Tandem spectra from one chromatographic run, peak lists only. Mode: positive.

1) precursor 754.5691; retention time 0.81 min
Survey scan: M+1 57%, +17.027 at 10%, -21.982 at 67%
Product m/z | 184.0794 | 597.5082 | 754.5718
INTENSITY | 0.88 | 0.07 | 1.00

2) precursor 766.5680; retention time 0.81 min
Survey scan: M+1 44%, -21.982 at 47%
Product m/z | 184.0794 | 625.5456 | 758.5997 | 766.5750
INTENSITY | 0.30 | 0.45 | 1.00 | 0.05

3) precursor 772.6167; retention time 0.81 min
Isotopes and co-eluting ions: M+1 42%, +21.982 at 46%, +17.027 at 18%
Product m/z | 184.0794 | 627.5577 | 768.5803 | 772.6180
INTENSITY | 0.65 | 0.02 | 0.04 | 1.00

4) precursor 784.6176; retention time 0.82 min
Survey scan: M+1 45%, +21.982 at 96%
Product m/z | 184.0813 | 778.5750 | 784.6178
INTENSITY | 0.51 | 0.05 | 1.00

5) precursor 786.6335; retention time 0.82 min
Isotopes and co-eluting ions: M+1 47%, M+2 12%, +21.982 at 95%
Product m/z | 184.0794 | 784.6218 | 786.6346
INTENSITY | 0.52 | 0.10 | 1.00

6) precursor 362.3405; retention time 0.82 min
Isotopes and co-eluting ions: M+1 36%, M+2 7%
Product m/z | 43.0563 | 45.0363 | 70.0690 | 74.0436 | 84.0702 | 88.0806 | 115.0574 | 132.1062 | 146.1234 | 212.2389 | 238.2602 | 256.2746 | 300.3015 | 362.3412
INTENSITY | 0.03 | 0.03 | 0.04 | 0.01 | 0.01 | 0.03 | 0.03 | 0.06 | 0.11 | 0.03 | 0.03 | 0.08 | 0.53 | 1.00

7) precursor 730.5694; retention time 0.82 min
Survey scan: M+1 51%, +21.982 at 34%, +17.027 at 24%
Product m/z | 184.0794 | 730.5720
INTENSITY | 1.00 | 0.88

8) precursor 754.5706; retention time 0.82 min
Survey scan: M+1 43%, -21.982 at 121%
Product m/z | 184.0794 | 752.5579 | 754.5718
INTENSITY | 0.78 | 0.03 | 1.00

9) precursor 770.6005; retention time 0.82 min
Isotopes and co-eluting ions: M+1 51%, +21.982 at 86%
Product m/z | 184.0813 | 629.5591 | 756.5922 | 770.5959
INTENSITY | 0.69 | 0.02 | 1.00 | 0.54

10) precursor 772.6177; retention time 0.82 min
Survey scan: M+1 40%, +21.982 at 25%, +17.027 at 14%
Product m/z | 184.0794 | 770.5998 | 772.6219
INTENSITY | 0.72 | 0.04 | 1.00

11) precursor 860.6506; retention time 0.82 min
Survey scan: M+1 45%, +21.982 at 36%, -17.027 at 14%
Product m/z | 55.9084 | 62.9239 | 67.0403 | 71.0773 | 71.9258 | 86.0976 | 125.0033 | 184.0832 | 262.0573 | 515.2222 | 737.4980 | 796.6148 | 858.0188 | 860.6513
INTENSITY | 0.01 | 0.01 | 0.01 | 0.01 | 0.01 | 0.02 | 0.02 | 0.36 | 0.03 | 0.02 | 0.02 | 0.16 | 0.02 | 1.00

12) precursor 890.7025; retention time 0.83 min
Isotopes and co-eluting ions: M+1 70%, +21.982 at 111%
Product m/z | 42.9236 | 77.8821 | 152.9143 | 172.0710 | 177.1462 | 184.0775 | 276.9508 | 287.9545 | 318.9777 | 392.2847 | 416.3873 | 416.6942 | 860.6431 | 890.7098
INTENSITY | 0.04 | 0.04 | 0.04 | 0.04 | 0.04 | 0.42 | 0.04 | 0.04 | 0.04 | 0.04 | 0.04 | 0.04 | 1.00 | 0.93

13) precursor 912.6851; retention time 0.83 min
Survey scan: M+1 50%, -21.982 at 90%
Product m/z | 184.0851 | 185.0837 | 189.1399 | 227.2701 | 229.0363 | 254.9781 | 262.0141 | 278.0395 | 288.0547 | 304.9171 | 319.7487 | 522.8874 | 890.7014 | 912.6961
INTENSITY | 0.40 | 0.02 | 0.02 | 0.02 | 0.02 | 0.02 | 0.02 | 0.02 | 0.02 | 0.02 | 0.02 | 0.05 | 0.21 | 1.00

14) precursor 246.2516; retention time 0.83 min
Product m/z | 43.0544 | 44.0505 | 57.0734 | 67.0553 | 69.0738 | 70.0667 | 81.0743 | 85.1041 | 88.0792 | 102.0945 | 106.0904 | 202.2271 | 228.2456 | 246.2525
INTENSITY | 0.08 | 0.04 | 0.13 | 0.03 | 0.03 | 0.38 | 0.05 | 0.05 | 0.56 | 0.08 | 0.27 | 0.05 | 0.21 | 1.00

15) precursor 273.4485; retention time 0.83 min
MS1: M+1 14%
Product m/z | 41.0388 | 43.0572 | 44.0524 | 57.0723 | 70.0655 | 81.0705 | 88.0779 | 102.0945 | 104.0735 | 106.0875 | 212.2408 | 228.2414 | 246.2525 | 256.2767
INTENSITY | 0.15 | 0.07 | 0.07 | 0.22 | 0.37 | 0.15 | 0.37 | 0.22 | 0.15 | 0.67 | 0.15 | 0.30 | 1.00 | 0.22

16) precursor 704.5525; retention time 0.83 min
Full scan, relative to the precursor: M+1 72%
Product m/z | 184.0793 | 274.2955 | 563.5186 | 704.5590
INTENSITY | 1.00 | 0.04 | 0.08 | 0.44

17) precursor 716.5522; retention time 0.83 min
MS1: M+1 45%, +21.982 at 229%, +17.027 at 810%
Product m/z | 184.0793 | 575.5253 | 704.5479
INTENSITY | 0.37 | 1.00 | 0.07

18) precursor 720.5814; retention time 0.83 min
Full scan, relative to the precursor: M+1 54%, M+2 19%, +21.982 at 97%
Product m/z | 86.0949 | 125.0032 | 184.0812 | 185.0836 | 186.0868 | 557.4333 | 575.5253 | 579.5850 | 716.5919 | 720.5777
INTENSITY | 0.02 | 0.02 | 1.00 | 0.04 | 0.02 | 0.02 | 0.26 | 0.02 | 0.08 | 0.79

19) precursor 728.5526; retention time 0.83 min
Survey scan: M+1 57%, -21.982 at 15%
Product m/z | 86.0975 | 125.0017 | 184.0812 | 185.0855 | 186.0791 | 587.5257 | 710.4691 | 720.5852 | 728.5559
INTENSITY | 0.04 | 0.02 | 1.00 | 0.02 | 0.02 | 0.04 | 0.02 | 0.12 | 0.79

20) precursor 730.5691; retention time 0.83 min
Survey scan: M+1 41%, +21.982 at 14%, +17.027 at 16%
Product m/z | 184.0793 | 730.5715
INTENSITY | 1.00 | 0.94

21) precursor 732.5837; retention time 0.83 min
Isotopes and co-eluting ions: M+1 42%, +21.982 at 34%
Product m/z | 184.0793 | 730.5715 | 732.5824
INTENSITY | 1.00 | 0.10 | 0.87

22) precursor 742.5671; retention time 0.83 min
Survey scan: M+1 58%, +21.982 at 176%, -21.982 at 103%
Product m/z | 184.0793 | 601.5443 | 732.5862 | 742.5670
INTENSITY | 0.46 | 0.09 | 1.00 | 0.04

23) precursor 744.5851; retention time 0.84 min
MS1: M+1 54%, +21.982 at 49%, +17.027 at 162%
Product m/z | 184.0793 | 601.5374 | 603.5554 | 744.5828
INTENSITY | 0.98 | 0.02 | 0.12 | 1.00

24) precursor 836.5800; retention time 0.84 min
Product m/z | 86.0988 | 184.0812 | 185.0798 | 186.0868 | 262.0594 | 603.5624 | 744.5865
INTENSITY | 0.02 | 1.00 | 0.07 | 0.02 | 0.06 | 0.16 | 0.84

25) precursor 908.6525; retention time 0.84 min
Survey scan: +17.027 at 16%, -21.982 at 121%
Product m/z | 95.9626 | 104.1079 | 121.8401 | 122.9565 | 125.0142 | 144.9162 | 184.0793 | 185.0530 | 205.2280 | 206.8014 | 472.4489 | 835.6319 | 836.6519 | 908.6454
INTENSITY | 0.02 | 0.02 | 0.02 | 0.02 | 0.02 | 0.02 | 0.46 | 0.02 | 0.02 | 0.02 | 0.04 | 0.05 | 0.78 | 1.00

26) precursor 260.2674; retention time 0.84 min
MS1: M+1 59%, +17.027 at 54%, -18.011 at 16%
Product m/z | 57.0713 | 59.9575 | 62.0651 | 70.0714 | 76.0413 | 83.0526 | 88.0765 | 106.0933 | 132.0770 | 147.0659 | 153.1697 | 159.0341 | 242.2595 | 260.2698
INTENSITY | 0.17 | 0.17 | 0.17 | 0.33 | 0.17 | 0.17 | 0.50 | 0.33 | 0.17 | 0.17 | 0.17 | 0.17 | 0.33 | 1.00

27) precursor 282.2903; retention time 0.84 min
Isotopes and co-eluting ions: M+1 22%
Product m/z | 56.0492 | 57.0713 | 67.0518 | 69.0715 | 71.0867 | 79.0572 | 81.0692 | 83.0911 | 136.0621 | 223.9874 | 238.1819 | 252.2765 | 260.2653 | 282.2875
INTENSITY | 0.33 | 0.67 | 0.33 | 0.33 | 0.33 | 0.33 | 0.33 | 0.33 | 0.67 | 0.67 | 0.67 | 1.00 | 0.67 | 1.00

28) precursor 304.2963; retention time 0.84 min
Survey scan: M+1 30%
Product m/z | 44.0496 | 47.0762 | 56.0503 | 57.0713 | 58.0672 | 69.0703 | 71.0891 | 74.0605 | 85.1028 | 88.0779 | 118.0859 | 122.0838 | 256.2722 | 304.2988
INTENSITY | 0.13 | 0.13 | 0.19 | 0.25 | 0.25 | 0.13 | 0.13 | 0.19 | 0.25 | 0.25 | 0.25 | 0.51 | 1.00 | 0.60

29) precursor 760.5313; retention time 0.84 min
Product m/z | 184.0793 | 185.0817 | 186.0849
INTENSITY | 1.00 | 0.06 | 0.03

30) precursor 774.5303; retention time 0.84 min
Product m/z | 184.0812 | 185.0817 | 760.6134
INTENSITY | 0.51 | 0.04 | 1.00

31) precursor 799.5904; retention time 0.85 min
Product m/z | 51.9753 | 136.0621 | 150.8790 | 184.0774 | 185.0817 | 185.1907 | 196.0811 | 390.2857 | 643.1044 | 740.5348 | 772.1801 | 774.6268 | 781.6205 | 799.5841
INTENSITY | 0.05 | 0.07 | 0.05 | 0.63 | 0.05 | 0.02 | 0.02 | 0.05 | 0.05 | 0.05 | 0.05 | 0.47 | 0.05 | 1.00

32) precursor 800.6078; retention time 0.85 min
Product m/z | 86.1001 | 146.9944 | 162.9302 | 174.2253 | 184.0831 | 185.0779 | 186.0772 | 194.9001 | 198.0757 | 205.9917 | 617.4729 | 741.4721 | 743.4672 | 782.6227
INTENSITY | 0.12 | 0.08 | 0.04 | 0.04 | 1.00 | 0.08 | 0.08 | 0.04 | 0.04 | 0.08 | 0.12 | 0.24 | 0.08 | 0.12

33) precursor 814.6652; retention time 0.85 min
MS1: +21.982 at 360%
Product m/z | 154.0145 | 159.8842 | 163.9651 | 184.0793 | 185.0817 | 387.6719 | 673.5359 | 755.5135 | 757.5700 | 771.5046 | 778.5706 | 780.6032 | 800.6495 | 814.6561
INTENSITY | 0.02 | 0.02 | 0.04 | 0.41 | 0.04 | 0.04 | 0.10 | 0.06 | 0.06 | 0.04 | 0.04 | 0.04 | 0.08 | 1.00

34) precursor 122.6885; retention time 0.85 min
Product m/z | 53.0416 | 78.0372 | 80.0525 | 96.0480
INTENSITY | 0.10 | 0.39 | 1.00 | 0.02

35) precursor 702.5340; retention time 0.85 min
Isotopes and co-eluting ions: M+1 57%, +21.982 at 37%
Product m/z | 53.0406 | 78.0359 | 80.0513 | 96.0508 | 106.0311 | 123.0594 | 184.0812
INTENSITY | 0.13 | 0.31 | 1.00 | 0.03 | 0.03 | 0.23 | 0.04

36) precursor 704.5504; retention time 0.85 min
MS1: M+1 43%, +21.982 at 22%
Product m/z | 86.0962 | 184.0812 | 563.5288 | 702.3638 | 702.5724 | 704.5481
INTENSITY | 0.03 | 1.00 | 0.06 | 0.03 | 0.03 | 0.81

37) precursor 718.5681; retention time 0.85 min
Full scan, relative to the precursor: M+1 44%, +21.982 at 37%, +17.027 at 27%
Product m/z | 125.0064 | 184.0774 | 577.5300 | 704.5406
INTENSITY | 0.02 | 1.00 | 0.07 | 0.04

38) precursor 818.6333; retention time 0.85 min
Product m/z | 86.0975 | 129.9778 | 137.8598 | 184.0793 | 185.0779 | 202.7972 | 247.7324 | 252.1583 | 577.5232 | 677.5872 | 718.5724 | 742.9043 | 759.4746 | 818.6284
INTENSITY | 0.03 | 0.03 | 0.06 | 1.00 | 0.03 | 0.03 | 0.03 | 0.03 | 0.09 | 0.12 | 0.91 | 0.06 | 0.06 | 0.65

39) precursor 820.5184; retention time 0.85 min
Product m/z | 51.0002 | 114.0601 | 170.0436 | 184.0812 | 185.0798 | 189.0336 | 193.0134 | 208.1902 | 256.1508 | 280.2748 | 679.5970 | 802.5796 | 803.6071 | 818.6123
INTENSITY | 0.04 | 0.04 | 0.04 | 1.00 | 0.04 | 0.04 | 0.04 | 0.04 | 0.04 | 0.04 | 0.31 | 0.13 | 0.09 | 0.22

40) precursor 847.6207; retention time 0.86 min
Product m/z | 155.0505 | 160.0602 | 184.0793 | 218.1286 | 445.8373 | 543.9287 | 676.4865 | 679.5970 | 706.6013 | 737.4253 | 788.5079 | 820.6200 | 829.5859 | 847.6270
INTENSITY | 0.10 | 0.10 | 0.29 | 0.10 | 0.10 | 0.10 | 0.10 | 0.10 | 0.10 | 0.10 | 0.10 | 0.31 | 0.33 | 1.00

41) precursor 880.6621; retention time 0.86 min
Product m/z | 167.1041 | 184.0793 | 185.0798 | 192.2488 | 195.1750 | 197.9018 | 213.0997 | 216.7629 | 696.6732 | 744.5869 | 782.6034 | 847.6310 | 862.6560 | 863.6346
INTENSITY | 0.07 | 1.00 | 0.07 | 0.13 | 0.07 | 0.07 | 0.07 | 0.07 | 0.13 | 0.13 | 0.20 | 0.20 | 0.13 | 0.34

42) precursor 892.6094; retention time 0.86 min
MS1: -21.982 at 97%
Product m/z | 86.1015 | 175.9175 | 180.0366 | 184.0793 | 185.0817 | 198.1331 | 199.1651 | 208.8660 | 553.0788 | 568.0551 | 715.5016 | 782.5837 | 863.6304 | 880.6467
INTENSITY | 0.50 | 0.25 | 0.25 | 1.00 | 0.50 | 0.25 | 0.25 | 0.25 | 0.50 | 0.50 | 0.50 | 0.50 | 0.50 | 0.75

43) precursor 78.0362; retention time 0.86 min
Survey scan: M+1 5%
Product m/z | 45.5802 | 47.3022 | 48.9163 | 49.5069 | 50.0542 | 51.0243 | 52.0200 | 52.9403 | 58.2451 | 59.1950 | 60.0109 | 60.9925 | 74.2505 | 78.0347
INTENSITY | 0.50 | 0.50 | 0.50 | 0.50 | 0.43 | 0.50 | 1.00 | 0.43 | 0.43 | 0.43 | 0.43 | 0.43 | 0.50 | 0.50

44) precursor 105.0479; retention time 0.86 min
Product m/z | 41.0073 | 43.0443 | 45.0486 | 51.0233 | 53.0027 | 54.0339 | 54.9656 | 56.9524 | 57.9334 | 59.9782 | 61.0694 | 68.0452 | 77.0422 | 103.0339
INTENSITY | 0.43 | 0.43 | 0.50 | 1.00 | 0.43 | 0.43 | 0.43 | 0.43 | 0.43 | 0.43 | 0.50 | 0.43 | 0.50 | 0.50

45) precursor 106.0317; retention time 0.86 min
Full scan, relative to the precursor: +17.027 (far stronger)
Product m/z | 40.0020 | 41.0370 | 43.0203 | 44.9298 | 45.9586 | 47.0521 | 50.0105 | 51.0123 | 60.0457 | 77.0447 | 78.0397 | 82.0070 | 91.0584 | 103.0010
INTENSITY | 0.86 | 0.86 | 1.00 | 0.86 | 0.86 | 0.86 | 1.00 | 1.00 | 1.00 | 1.00 | 1.00 | 1.00 | 1.00 | 1.00

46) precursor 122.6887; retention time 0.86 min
Product m/z | 53.0406 | 78.0359 | 80.0513 | 96.0467
INTENSITY | 0.14 | 0.44 | 1.00 | 0.02

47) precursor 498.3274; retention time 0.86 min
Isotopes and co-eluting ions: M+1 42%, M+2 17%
Product m/z | 53.0395 | 78.0359 | 80.0513 | 96.0494 | 123.0594 | 376.2737
INTENSITY | 0.09 | 0.37 | 1.00 | 0.02 | 0.22 | 0.07

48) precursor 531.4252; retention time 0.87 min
Product m/z | 57.0681 | 71.0844 | 73.0325 | 85.1016 | 99.1133 | 105.0061 | 111.0484 | 115.9395 | 122.0699 | 123.0142 | 125.1400 | 151.8092 | 175.0797 | 376.2737
INTENSITY | 0.16 | 0.16 | 0.16 | 0.33 | 0.16 | 0.49 | 0.16 | 0.16 | 0.16 | 0.49 | 0.16 | 0.16 | 0.16 | 1.00

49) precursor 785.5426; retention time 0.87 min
Product m/z | 123.0594 | 184.0793 | 185.0856 | 186.0811 | 607.4080 | 663.4711 | 782.5994
INTENSITY | 0.04 | 1.00 | 0.12 | 0.02 | 0.03 | 0.05 | 0.75

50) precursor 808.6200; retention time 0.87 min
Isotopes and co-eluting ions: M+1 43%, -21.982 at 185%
Product m/z | 184.0793 | 785.6218 | 808.6227
INTENSITY | 0.51 | 0.08 | 1.00

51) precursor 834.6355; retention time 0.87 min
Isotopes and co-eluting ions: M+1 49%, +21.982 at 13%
Product m/z | 184.0793 | 185.0817 | 808.6227 | 834.6371
INTENSITY | 0.54 | 0.03 | 0.46 | 1.00

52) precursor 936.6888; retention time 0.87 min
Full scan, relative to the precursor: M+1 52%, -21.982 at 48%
Product m/z | 184.0793 | 631.6305 | 834.6331 | 936.6915
INTENSITY | 0.15 | 0.04 | 1.00 | 0.23

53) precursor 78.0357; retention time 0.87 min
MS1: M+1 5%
Product m/z | 41.8222 | 43.0636 | 44.9910 | 45.3613 | 46.9606 | 51.0113 | 52.0189 | 56.9535 | 57.0681 | 59.0102 | 59.9271 | 60.0784 | 62.8091 | 67.5025
INTENSITY | 0.50 | 0.43 | 0.43 | 1.00 | 0.43 | 0.50 | 1.00 | 0.50 | 0.43 | 0.43 | 0.43 | 0.43 | 0.50 | 0.50

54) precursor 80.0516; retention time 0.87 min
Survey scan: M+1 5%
Product m/z | 40.9146 | 41.9049 | 42.0324 | 43.9545 | 48.9360 | 50.0134 | 51.0283 | 52.0199 | 53.0395 | 53.9698 | 57.0118 | 58.9185 | 78.0347 | 80.0500
INTENSITY | 0.06 | 0.05 | 0.05 | 0.05 | 0.05 | 0.06 | 0.06 | 0.06 | 0.37 | 0.05 | 0.05 | 0.05 | 0.11 | 1.00

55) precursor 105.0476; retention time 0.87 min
Product m/z | 41.9622 | 43.9834 | 45.0250 | 45.9062 | 50.0164 | 50.9601 | 51.9166 | 53.0375 | 59.0005 | 77.0422 | 78.0359 | 82.0477 | 90.8641 | 105.0493
INTENSITY | 0.43 | 0.43 | 0.43 | 0.43 | 0.50 | 0.43 | 0.43 | 0.50 | 0.50 | 1.00 | 1.00 | 0.50 | 0.50 | 0.50

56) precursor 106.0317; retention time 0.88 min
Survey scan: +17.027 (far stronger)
Product m/z | 41.0406 | 42.0342 | 42.9227 | 44.0514 | 46.0339 | 47.0676 | 49.0176 | 49.9707 | 51.0233 | 51.9804 | 77.0422 | 78.0396 | 79.0585 | 91.0463
INTENSITY | 0.43 | 1.00 | 0.43 | 0.43 | 0.50 | 0.43 | 0.43 | 0.43 | 0.43 | 0.43 | 0.50 | 1.00 | 1.00 | 0.50

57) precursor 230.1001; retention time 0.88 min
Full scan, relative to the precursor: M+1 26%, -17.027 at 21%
Product m/z | 43.0443 | 44.9571 | 57.0734 | 67.0507 | 71.0879 | 78.0347 | 79.0597 | 80.0488 | 106.0397 | 107.0668 | 110.0097 | 123.0547 | 169.0773 | 186.0868
INTENSITY | 0.33 | 0.33 | 0.33 | 0.33 | 0.33 | 0.33 | 0.33 | 0.33 | 0.33 | 0.33 | 0.33 | 0.67 | 1.00 | 0.67

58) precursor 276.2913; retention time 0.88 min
Product m/z | 57.0691 | 70.0678 | 71.0867 | 88.0779 | 102.0888 | 106.0875 | 230.2565 | 256.2745 | 258.2807 | 274.2839 | 276.2892
INTENSITY | 0.04 | 0.05 | 0.02 | 0.21 | 0.02 | 0.09 | 0.03 | 0.13 | 0.03 | 1.00 | 0.18

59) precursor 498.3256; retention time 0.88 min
Product m/z | 108.0945 | 123.0625 | 125.0928 | 138.1371 | 146.0350 | 146.8121 | 153.8855 | 189.1301 | 197.7910 | 203.0734 | 206.1088 | 229.8622 | 276.2939 | 376.2791
INTENSITY | 0.04 | 0.06 | 0.02 | 0.02 | 0.02 | 0.02 | 0.02 | 0.02 | 0.02 | 0.02 | 0.02 | 0.02 | 0.06 | 1.00

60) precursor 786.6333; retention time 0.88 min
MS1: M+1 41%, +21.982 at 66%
Product m/z | 184.0812 | 758.6033 | 786.6303
INTENSITY | 0.65 | 1.00 | 0.91

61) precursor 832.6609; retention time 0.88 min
Product m/z | 184.0793 | 786.6382
INTENSITY | 0.86 | 1.00

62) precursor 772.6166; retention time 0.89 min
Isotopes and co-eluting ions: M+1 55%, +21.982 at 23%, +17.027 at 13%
Product m/z | 184.0793 | 756.5840 | 772.6138
INTENSITY | 0.89 | 0.42 | 1.00

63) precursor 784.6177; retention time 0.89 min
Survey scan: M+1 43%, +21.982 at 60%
Product m/z | 86.0988 | 184.0793 | 185.0836 | 772.6177 | 784.6135
INTENSITY | 0.01 | 0.46 | 0.01 | 0.02 | 1.00

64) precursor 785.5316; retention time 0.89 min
Product m/z | 123.0578 | 184.0793 | 185.0817 | 607.4183 | 663.4745
INTENSITY | 0.08 | 1.00 | 0.17 | 0.03 | 0.10

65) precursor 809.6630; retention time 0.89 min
Product m/z | 184.0793 | 185.0817 | 785.6098
INTENSITY | 1.00 | 0.14 | 0.25

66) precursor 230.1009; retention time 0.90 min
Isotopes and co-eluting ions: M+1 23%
Product m/z | 43.0562 | 67.0552 | 79.0472 | 80.0525 | 106.0325 | 108.0477 | 123.0593 | 124.0716 | 130.0674 | 156.0723 | 157.0782 | 169.0846 | 185.0721 | 213.0790
INTENSITY | 0.22 | 0.22 | 0.22 | 0.37 | 0.30 | 0.30 | 1.00 | 0.22 | 0.37 | 0.22 | 0.58 | 0.58 | 0.95 | 0.89

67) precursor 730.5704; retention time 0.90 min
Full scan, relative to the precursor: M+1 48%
Product m/z | 184.0792 | 730.5676
INTENSITY | 0.88 | 1.00

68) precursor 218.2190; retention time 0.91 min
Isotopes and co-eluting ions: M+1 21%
Product m/z | 41.0415 | 43.0572 | 44.0505 | 57.0734 | 70.0655 | 71.0903 | 88.0765 | 102.0958 | 106.0875 | 111.0483 | 144.0867 | 145.0820 | 147.0625 | 200.2096
INTENSITY | 0.27 | 0.27 | 0.27 | 0.54 | 0.67 | 0.27 | 1.00 | 0.40 | 0.54 | 0.27 | 0.80 | 0.40 | 0.40 | 0.67

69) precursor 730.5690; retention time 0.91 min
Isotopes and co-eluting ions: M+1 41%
Product m/z | 184.0792 | 730.5714
INTENSITY | 0.98 | 1.00

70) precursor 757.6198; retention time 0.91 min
Product m/z | 184.0792 | 185.0797 | 730.5714
INTENSITY | 1.00 | 0.08 | 0.53

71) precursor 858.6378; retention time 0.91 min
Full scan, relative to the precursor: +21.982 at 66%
Product m/z | 104.1036 | 184.0773 | 185.0893 | 262.0571 | 316.7274 | 358.9487 | 386.2950 | 504.3130 | 531.9529 | 536.1750 | 632.3367 | 636.6448 | 641.2346 | 757.5891
INTENSITY | 0.03 | 0.48 | 0.05 | 0.03 | 0.03 | 0.03 | 0.03 | 0.03 | 0.03 | 0.03 | 0.03 | 0.03 | 0.03 | 1.00

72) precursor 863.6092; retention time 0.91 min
Product m/z | 119.0607 | 138.8896 | 143.8725 | 184.0792 | 185.0854 | 241.0164 | 262.0548 | 263.0568 | 402.9358 | 466.5018 | 509.1342 | 526.9794 | 808.6142 | 858.6274
INTENSITY | 0.04 | 0.04 | 0.04 | 1.00 | 0.10 | 0.04 | 0.04 | 0.04 | 0.04 | 0.04 | 0.04 | 0.04 | 0.08 | 0.16

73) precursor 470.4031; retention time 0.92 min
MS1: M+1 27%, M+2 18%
Product m/z | 67.9409 | 81.0693 | 100.0656 | 105.1445 | 109.1081 | 133.0838 | 141.9323 | 171.1212 | 253.2018 | 281.2382 | 363.3132 | 381.3315 | 399.3336 | 417.3460
INTENSITY | 0.05 | 0.05 | 0.05 | 0.05 | 0.08 | 0.05 | 0.05 | 0.08 | 0.11 | 0.08 | 0.22 | 1.00 | 0.93 | 0.47

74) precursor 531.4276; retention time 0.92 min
Product m/z | 55.0553 | 57.0713 | 69.0727 | 71.0892 | 73.0302 | 83.0848 | 85.1030 | 97.1047 | 105.0019 | 111.1181 | 123.0143 | 291.2192 | 345.2242 | 381.3398
INTENSITY | 0.04 | 0.06 | 0.04 | 0.06 | 0.10 | 0.06 | 0.04 | 0.04 | 1.00 | 0.18 | 0.21 | 0.06 | 0.20 | 0.06

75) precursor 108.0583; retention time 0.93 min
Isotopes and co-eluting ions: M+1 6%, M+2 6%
Product m/z | 52.0200 | 54.0370 | 68.0394 | 81.0478 | 93.0596
INTENSITY | 0.03 | 0.13 | 0.02 | 1.00 | 0.03

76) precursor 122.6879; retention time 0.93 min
Product m/z | 53.0406 | 78.0360 | 80.0526 | 96.0481
INTENSITY | 0.12 | 0.40 | 1.00 | 0.02

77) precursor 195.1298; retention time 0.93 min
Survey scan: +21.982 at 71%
Product m/z | 45.0345 | 53.0406 | 78.0373 | 80.0526 | 96.0468 | 123.0595
INTENSITY | 0.09 | 0.11 | 0.28 | 1.00 | 0.04 | 0.19

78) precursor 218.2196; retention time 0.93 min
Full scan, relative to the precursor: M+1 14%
Product m/z | 41.0415 | 57.0703 | 62.0607 | 70.0656 | 71.0845 | 88.0793 | 102.0946 | 106.0934 | 144.0852 | 145.0822 | 147.0593 | 164.1561 | 200.2099 | 218.2202
INTENSITY | 0.10 | 0.40 | 0.20 | 0.40 | 0.30 | 1.00 | 0.30 | 0.20 | 0.40 | 0.40 | 0.20 | 0.20 | 0.30 | 0.49

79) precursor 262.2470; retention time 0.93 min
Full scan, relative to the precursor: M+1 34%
Product m/z | 41.0379 | 43.0139 | 44.0384 | 69.0435 | 70.0667 | 71.0916 | 88.0793 | 102.0974 | 103.0454 | 121.1571 | 200.2040 | 244.2347 | 255.7891 | 262.2487
INTENSITY | 0.09 | 0.09 | 0.09 | 0.09 | 0.44 | 0.09 | 0.44 | 0.17 | 0.17 | 0.17 | 1.00 | 0.17 | 0.17 | 0.35

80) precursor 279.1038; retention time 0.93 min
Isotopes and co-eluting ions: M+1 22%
Product m/z | 57.0724 | 121.0350 | 149.0292 | 201.0520 | 279.1046
INTENSITY | 0.11 | 0.02 | 1.00 | 0.12 | 0.14

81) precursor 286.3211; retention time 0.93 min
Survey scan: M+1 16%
Product m/z | 44.0496 | 56.9048 | 57.0745 | 62.0596 | 71.0904 | 121.0319 | 148.9108 | 149.0258 | 201.0500 | 212.2411 | 215.1069 | 230.2589 | 279.1069 | 286.3211
INTENSITY | 0.06 | 0.06 | 0.06 | 0.09 | 0.09 | 0.06 | 0.06 | 0.51 | 0.15 | 0.12 | 0.06 | 1.00 | 0.15 | 0.45

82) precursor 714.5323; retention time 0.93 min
Product m/z | 108.9042 | 184.0795 | 189.8152 | 193.1367 | 196.8240 | 201.2055 | 212.2493 | 230.2568 | 233.2005 | 240.1078 | 247.9473 | 286.3211 | 287.1992 | 573.5117
INTENSITY | 0.09 | 0.17 | 0.09 | 0.09 | 0.09 | 0.09 | 0.09 | 0.17 | 0.09 | 0.09 | 0.09 | 0.26 | 0.09 | 1.00

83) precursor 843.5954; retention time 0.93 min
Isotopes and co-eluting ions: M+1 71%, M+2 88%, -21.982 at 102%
Product m/z | 173.8325 | 184.0853 | 316.7080 | 387.3377 | 573.5084 | 574.6061 | 579.8565 | 628.5409 | 640.6166 | 654.3773 | 701.5677 | 702.5732 | 714.5027 | 843.5942
INTENSITY | 0.12 | 0.24 | 0.24 | 0.24 | 0.61 | 0.24 | 0.24 | 0.24 | 0.24 | 0.24 | 0.24 | 0.61 | 0.24 | 1.00

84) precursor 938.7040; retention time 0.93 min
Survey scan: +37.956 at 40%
Product m/z | 108.0201 | 184.0814 | 185.0800 | 190.1193 | 199.8204 | 209.8117 | 250.2586 | 254.9626 | 255.2095 | 259.1264 | 500.0339 | 864.6229 | 913.5292 | 938.7065
INTENSITY | 0.16 | 0.32 | 0.16 | 0.08 | 0.08 | 0.08 | 0.08 | 0.08 | 0.08 | 0.16 | 0.16 | 0.16 | 0.16 | 1.00

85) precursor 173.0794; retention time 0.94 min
Product m/z | 61.9301 | 65.0372 | 68.0486 | 76.0242 | 91.0571 | 103.0367 | 118.0676 | 128.0558 | 130.0707 | 131.0663 | 145.0787 | 146.0672 | 155.0592 | 156.0724
INTENSITY | 0.14 | 0.14 | 0.14 | 0.28 | 0.57 | 0.28 | 1.00 | 0.57 | 0.28 | 0.28 | 0.42 | 0.28 | 0.28 | 0.28

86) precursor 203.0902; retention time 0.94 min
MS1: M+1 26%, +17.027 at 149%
Product m/z | 44.0505 | 74.0267 | 77.0385 | 82.0287 | 103.0567 | 104.0506 | 105.0363 | 118.0753 | 123.0594 | 130.0659 | 132.0464 | 156.0724 | 157.0871 | 158.0644
INTENSITY | 0.08 | 0.03 | 0.07 | 0.03 | 0.03 | 0.05 | 0.05 | 0.03 | 0.03 | 0.59 | 1.00 | 0.05 | 0.13 | 0.12

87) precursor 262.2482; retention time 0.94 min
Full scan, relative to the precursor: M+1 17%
Product m/z | 43.0600 | 44.0524 | 57.0660 | 70.0643 | 71.0891 | 84.0791 | 85.0380 | 86.0089 | 88.0779 | 100.0543 | 102.0902 | 130.0691 | 132.0480 | 200.2057
INTENSITY | 0.11 | 0.11 | 0.11 | 0.45 | 0.11 | 0.11 | 0.23 | 0.11 | 0.45 | 0.11 | 0.45 | 0.45 | 0.57 | 1.00

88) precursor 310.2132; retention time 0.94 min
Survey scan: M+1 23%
Product m/z | 50.0681 | 57.0713 | 59.0523 | 84.0843 | 89.0606 | 91.0584 | 101.0647 | 109.0683 | 130.0643 | 180.0780 | 208.1334 | 223.0315 | 236.1389 | 310.2160
INTENSITY | 0.15 | 0.61 | 0.15 | 0.15 | 0.30 | 0.30 | 0.46 | 0.30 | 0.30 | 0.30 | 0.30 | 0.30 | 0.61 | 1.00

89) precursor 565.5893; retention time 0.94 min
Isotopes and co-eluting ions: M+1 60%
Product m/z | 52.0585 | 67.9374 | 79.9758 | 109.0243 | 167.1113 | 175.7982 | 252.2431 | 257.1008 | 269.2611 | 280.6984 | 281.3133 | 282.2923 | 327.3499 | 565.5891
INTENSITY | 0.33 | 0.33 | 0.33 | 0.33 | 0.33 | 0.33 | 0.33 | 0.33 | 0.33 | 0.33 | 0.33 | 0.67 | 1.00 | 0.67

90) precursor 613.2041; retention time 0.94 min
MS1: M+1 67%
Product m/z | 46.0368 | 73.0481 | 122.9908 | 133.0885 | 140.9944 | 155.9548 | 184.0793 | 223.0882 | 355.0958 | 356.0896 | 357.0848 | 358.0840 | 403.9974 | 613.2025
INTENSITY | 0.20 | 0.20 | 0.20 | 0.40 | 0.20 | 0.20 | 0.20 | 0.40 | 0.40 | 0.60 | 1.00 | 1.00 | 0.40 | 0.40

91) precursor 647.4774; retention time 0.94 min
Product m/z | 74.9874 | 82.9438 | 88.9664 | 99.9728 | 108.1369 | 142.8545 | 175.1374 | 184.0850 | 194.8178 | 258.8412 | 273.9000 | 305.3564 | 430.2311 | 630.6807
INTENSITY | 0.50 | 0.50 | 0.50 | 0.50 | 0.50 | 0.50 | 0.50 | 0.50 | 0.50 | 0.50 | 0.50 | 0.50 | 1.00 | 1.00

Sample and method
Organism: Homo sapiens
Acquired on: ABI Sciex 6600 TripleTOF
Preparation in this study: Cells extracted with acetonitrile:methanol:water 2:2:1 with labeled internal standards, homogenized, sonicated, dried, reconstituted in 50% acetonitrile; HILIC (BEH Amide) UPLC with TripleTOF 6600 IDA, positive mode.
Material: breast cancer cells
Genotype: YEATS7 knockdown
Strain: MCF-7
Sample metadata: sample source: MCF-7 cell; chromatography: Reversed phase; ACQUITY UPLC BEH Amide (100 x 2.1mm,1.7um)
Title: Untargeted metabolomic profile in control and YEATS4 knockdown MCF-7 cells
